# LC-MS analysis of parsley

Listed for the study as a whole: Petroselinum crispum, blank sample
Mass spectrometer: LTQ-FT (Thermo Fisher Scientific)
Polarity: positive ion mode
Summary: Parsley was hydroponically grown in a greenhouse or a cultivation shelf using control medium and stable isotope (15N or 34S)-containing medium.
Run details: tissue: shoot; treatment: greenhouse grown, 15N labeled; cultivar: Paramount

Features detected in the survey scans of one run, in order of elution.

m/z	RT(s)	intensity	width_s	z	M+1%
601.2578	6062	2.6e4	19	-	-
585.2834	6062	2.4e4	12	-	-
582.3440	6062	2.1e4	13	-	-
714.4216	6062	2.0e4	38	1	43
508.3072	6062	1.7e4	15	-	-
552.3338	6064	7.5e4	11	1	33
602.4247	6064	2.9e4	18	-	-
968.5901	6064	2.3e4	22	-	-
584.4188	6064	2.2e4	31	-	-
594.3492	6064	1.6e4	10	-	-
503.3159	6064	1.5e4	28	-	-
773.4690	6066	2.2e4	16	-	-
271.1882	6066	1.9e4	55	-	-
504.3215	6066	1.6e4	11	-	-
376.2352	6066	1.5e4	15	-	-
520.5833	6066	1.3e4	16	-	-
516.3316	6068	2.7e4	66	-	-
542.3119	6068	1.7e4	28	-	-
448.2566	6068	1.5e4	18	-	-
351.1598	6068	1.4e4	16	-	-
840.2259	6068	1.2e4	9	-	-
823.4734	6070	2.0e5	16	1	57
845.4490	6070	1.5e5	14	1	50
854.5166	6070	5.4e4	11	1	51
501.3015	6070	3.6e4	12	-	-
656.4080	6070	2.7e4	14	2	79
868.5403	6070	2.2e4	9	-	-
653.5863	6070	1.8e4	22	-	-
735.5337	6070	1.7e4	18	-	-
280.2638	6072	1.1e5	16	-	-
355.2276	6072	5.1e4	23	-	-
466.2647	6072	5.0e4	15	-	-
473.1726	6072	4.5e4	10	-	-
480.2761	6072	3.2e4	13	-	-
459.3278	6072	2.2e4	10	-	-
384.3468	6072	1.3e4	69	-	-
547.6055	6072	1.3e4	18	-	-
704.5236	6075	5.0e4	88	-	-
592.5507	6075	3.4e4	13	-	-
565.1563	6075	2.5e4	107	-	-
910.6461	6078	2.9e4	40	-	-
629.2011	6078	1.8e4	19	-	-
408.2251	6078	1.6e4	19	-	-
582.3520	6080	2.1e4	10	-	-
810.4909	6082	1.3e5	12	1	52
689.3974	6082	1.1e5	12	1	37
824.5006	6082	6.7e4	16	-	-
863.5182	6082	4.9e4	10	1	51
826.5061	6082	1.8e4	10	-	-
796.8308	6082	1.3e4	10	-	-
375.2688	6085	1.2e5	15	-	-
880.5332	6085	7.4e4	12	1	50
866.5180	6085	6.9e4	15	1	68
838.4813	6085	3.9e4	18	-	-
796.1308	6085	1.8e4	13	-	-
392.2280	6085	1.7e4	69	-	-
492.2777	6085	1.4e4	15	-	-
283.2063	6087	3.0e4	11	-	-
246.2216	6087	2.8e4	13	-	-
450.2689	6087	1.9e4	90	-	-
405.2063	6090	9.4e4	13	1	32
612.3811	6090	4.2e4	13	2	66
745.4912	6096	1.9e5	16	1	43
601.4239	6096	9.6e4	23	1	29
583.4426	6096	7.7e4	10	-	-
505.3315	6096	4.5e4	28	-	-
752.2203	6096	3.1e4	10	2	95
391.2846	6096	2.1e4	79	-	-
550.3184	6098	1.6e5	16	1	43
822.4908	6098	1.6e5	13	1	45
836.5008	6098	1.4e5	13	-	-
336.3265	6098	1.2e5	19	1	26
805.4750	6098	6.1e4	13	1	56
573.3307	6098	5.9e4	10	-	-
752.6610	6098	4.6e4	10	-	-
751.9748	6098	1.4e4	19	-	-
267.2112	6100	6.6e4	22	-	-
1095.8727	6100	2.2e4	31	1	100
615.4061	6100	2.0e4	37	-	-
643.5890	6103	2.0e5	19	1	49
393.2793	6103	2.0e5	13	1	27
666.6046	6103	1.7e5	19	1	54
203.1795	6103	1.6e5	16	-	-
303.2319	6103	6.2e4	16	-	-
262.2169	6103	5.2e4	13	-	-
653.5760	6103	5.0e4	19	1	54
1287.1735	6103	4.2e4	16	1	38
372.3300	6103	3.1e4	19	-	-
221.1898	6103	2.6e4	13	-	-
937.8644	6107	3.9e4	13	-	-
503.3198	6107	3.7e4	43	-	-
792.4800	6109	2.1e5	15	1	55
778.4620	6109	1.7e5	15	-	-
708.2384	6109	4.7e4	15	3	164
639.5566	6109	4.2e4	43	-	-
708.0414	6109	2.4e4	12	-	-
580.3296	6112	1.2e5	15	1	38
709.3064	6112	6.4e4	12	-	-
529.3053	6112	5.9e4	12	-	-
708.1851	6112	4.1e4	12	1	70
708.1370	6112	3.8e4	15	-	-
708.0892	6112	2.6e4	12	-	-
709.6156	6112	2.1e4	12	-	-
709.7564	6112	1.6e4	15	-	-
405.2066	6115	1.0e5	15	-	-
824.5545	6115	3.7e4	17	-	-
936.6642	6118	4.1e4	40	1	66
706.4074	6124	1.2e5	12	1	61
717.4272	6124	1.1e5	12	-	-
575.3277	6124	9.4e4	12	-	-
485.2787	6124	9.2e4	15	-	-
505.3316	6124	5.2e4	22	1	45
664.0215	6124	2.9e4	15	-	-
663.9372	6124	1.8e4	12	-	-
664.1073	6127	4.9e4	15	-	-
664.6810	6127	3.2e4	12	-	-
744.5063	6130	1.0e5	19	1	51
702.4803	6130	3.3e4	15	-	-
124.0767	6137	4.3e4	15	-	-
619.9376	6137	3.0e4	15	-	-
531.3035	6140	1.8e5	12	-	-
673.3965	6140	1.6e5	12	-	-
441.2525	6140	1.1e5	12	-	-
662.3813	6140	9.4e4	13	-	-
620.5886	6140	5.1e4	12	-	-
773.3765	6140	4.9e4	19	-	-
621.2196	6140	4.7e4	15	-	-
620.1241	6140	4.3e4	12	2	80
620.6612	6140	3.7e4	12	-	-
620.0895	6140	3.6e4	15	-	-
621.1824	6140	3.4e4	15	3	146
620.0118	6140	3.4e4	18	-	-
622.2430	6140	3.3e4	12	-	-
620.0502	6140	3.2e4	15	-	-
619.9763	6140	2.9e4	9	-	-
620.7007	6143	2.3e4	15	-	-
619.4213	6146	2.6e4	15	-	-
866.5437	6148	1.2e5	15	-	-
680.4863	6148	5.2e4	24	-	-
599.4104	6148	3.6e4	18	-	-
401.2843	6148	2.6e4	12	-	-
708.4232	6152	2.1e5	18	1	54
659.3716	6152	4.2e4	21	-	-
644.3896	6155	1.2e5	16	-	-
632.4089	6155	1.2e5	13	1	43
729.3437	6155	6.3e4	18	-	-
577.2608	6155	5.7e4	16	-	-
576.1221	6155	4.1e4	16	2	66
115.2710	6155	3.5e4	12	-	-
576.5864	6155	3.2e4	16	-	-
576.6833	6155	2.4e4	12	-	-
576.0257	6155	1.7e4	13	-	-
576.1539	6158	3.5e4	16	2	61
986.6009	6161	8.6e4	19	1	64
352.3218	6161	6.9e4	25	-	-
1007.5249	6161	4.7e4	13	-	-
728.4962	6164	1.5e5	16	-	-
867.5492	6164	6.7e4	28	-	-
665.3976	6167	1.8e5	16	-	-
585.3435	6171	1.9e5	16	-	-
942.5687	6171	1.8e5	13	1	54
963.4975	6171	1.1e5	16	1	67
615.3535	6171	1.0e5	13	-	-
383.1929	6171	3.6e4	13	-	-
532.0531	6171	1.9e4	13	-	-
588.3793	6174	2.0e5	16	1	41
532.2005	6174	3.9e4	13	-	-
533.2321	6174	3.7e4	16	-	-
532.4772	6174	3.5e4	13	-	-
533.4225	6174	3.0e4	16	-	-
532.5035	6174	2.7e4	16	-	-
532.0808	6174	1.7e4	13	-	-
537.3783	6180	3.9e4	19	-	-
473.3057	6183	1.3e5	13	1	28
919.4720	6183	1.2e5	16	-	-
920.4636	6183	6.1e4	16	-	-
379.2277	6183	5.1e4	13	-	-
680.4844	6183	3.7e4	46	-	-
783.5701	6183	3.3e4	127	-	-
399.2230	6190	1.8e5	16	1	26
339.1649	6190	3.8e4	16	-	-
459.3860	6190	3.1e4	16	-	-
544.3524	6193	1.7e5	16	1	34
488.3990	6193	3.2e4	13	-	-
875.4437	6196	1.2e5	16	1	52
567.2548	6196	1.2e5	19	1	34
485.2687	6196	5.5e4	13	-	-
579.3450	6196	3.0e4	16	-	-
590.3546	6196	2.6e4	19	-	-
513.2983	6199	9.3e4	15	-	-
716.4347	6199	2.2e4	38	-	-
704.5263	6202	3.2e4	80	-	-
507.3472	6202	2.8e4	16	-	-
451.2862	6205	2.2e4	26	-	-
205.1952	6208	1.1e5	24	-	-
337.1866	6212	9.3e4	18	-	-
831.4186	6212	6.3e4	17	-	-
500.3250	6212	4.9e4	18	-	-
634.4062	6212	2.6e4	39	-	-
633.4145	6216	8.2e4	51	-	-
485.2893	6216	3.9e4	17	-	-
632.4057	6219	4.7e4	43	-	-
581.4060	6219	3.0e4	22	-	-
420.3023	6223	3.0e4	36	-	-
746.5206	6225	8.8e4	26	1	46
780.5299	6225	4.5e4	37	-	-
787.3933	6228	3.9e4	15	1	48
700.4424	6228	2.7e4	82	-	-
784.5714	6228	1.8e4	35	-	-
493.3319	6228	1.8e4	55	-	-
649.4114	6232	7.0e4	42	-	-
708.4336	6232	1.7e4	39	-	-
661.4105	6235	9.2e4	23	1	42
631.4012	6235	5.3e4	46	-	-
1218.8756	6235	4.0e4	13	-	-
600.3241	6235	3.8e4	17	-	-
597.3953	6235	3.4e4	32	-	-
646.4199	6235	3.3e4	31	-	-
643.4026	6235	2.3e4	38	-	-
599.6136	6235	2.1e4	20	2	37
1227.3818	6235	2.0e4	29	-	-
704.4128	6235	1.9e4	40	-	-
599.1780	6235	1.8e4	29	-	-
600.2747	6235	1.7e4	22	-	-
1219.8765	6238	6.5e4	13	-	-
581.3997	6238	3.8e4	48	1	61
599.5757	6238	2.7e4	36	-	-
599.2144	6238	1.9e4	23	2	75
822.5263	6238	1.8e4	17	-	-
599.6457	6238	1.7e4	18	-	-
600.5490	6238	1.6e4	29	-	-
119.8848	6238	1.6e4	17	-	-
558.3339	6238	1.5e4	18	-	-
205.1951	6242	5.3e4	19	-	-
223.2056	6242	4.5e4	16	-	-
400.2371	6242	4.0e4	12	-	-
650.4131	6242	3.2e4	29	-	-
722.4370	6244	1.6e5	19	1	49
645.4164	6244	8.1e4	46	-	-
684.4478	6244	2.1e4	48	-	-
781.5325	6248	2.1e4	48	-	-
643.5853	6248	1.3e4	18	-	-
808.5593	6251	7.5e4	16	1	46
836.5568	6251	2.1e4	12	-	-
533.3270	6251	1.6e4	16	-	-
459.3261	6254	1.0e5	15	1	39
365.2474	6254	2.0e4	16	-	-
582.4001	6254	1.6e4	50	-	-
931.5397	6256	1.1e5	31	1	59
947.5138	6260	1.2e5	28	1	47
585.4563	6260	5.3e4	17	1	43
678.4105	6263	9.5e4	20	1	41
940.6069	6263	1.7e4	20	-	-
577.3470	6263	1.4e4	25	-	-
487.3211	6266	1.7e5	17	1	40
563.3856	6266	1.5e5	23	1	38
411.2534	6266	1.4e5	17	1	32
522.3586	6266	1.3e5	17	1	38
606.4167	6266	9.3e4	17	1	47
393.2430	6266	8.8e4	17	1	32
592.4009	6266	8.6e4	13	1	40
578.4231	6266	4.3e4	17	-	-
687.2026	6269	3.6e4	53	-	-
645.4121	6269	2.8e4	19	-	-
632.4066	6269	1.5e4	16	-	-
271.1881	6271	3.5e4	85	-	-
598.4007	6273	1.9e4	25	-	-
489.2898	6273	1.5e4	23	-	-
684.2043	6276	1.4e5	59	1	70
565.4052	6276	8.6e4	19	-	-
371.2220	6276	5.6e4	14	-	-
603.4304	6276	3.1e4	14	-	-
644.5885	6276	1.3e4	21	-	-
698.2182	6279	1.5e4	27	1	69
751.5323	6282	1.6e4	31	-	-
666.6022	6282	1.4e4	46	-	-
567.4177	6282	1.3e4	19	-	-
806.5430	6290	1.0e5	16	-	-
282.2793	6290	8.3e4	16	-	-
924.2721	6290	6.4e4	29	1	91
266.2328	6290	4.2e4	98	-	-
811.4986	6290	3.5e4	16	-	-
287.1622	6290	1.6e4	27	-	-
705.1354	6290	1.2e4	28	-	-
205.1951	6294	3.5e4	18	-	-
704.5273	6294	3.1e4	29	-	-
651.1562	6294	2.6e4	49	-	-
249.2060	6294	2.0e4	98	-	-
681.4773	6298	1.5e4	25	-	-
303.8832	6307	4.2e4	14	-	-
253.0855	6307	1.5e4	14	-	-
324.2067	6317	2.4e4	21	-	-
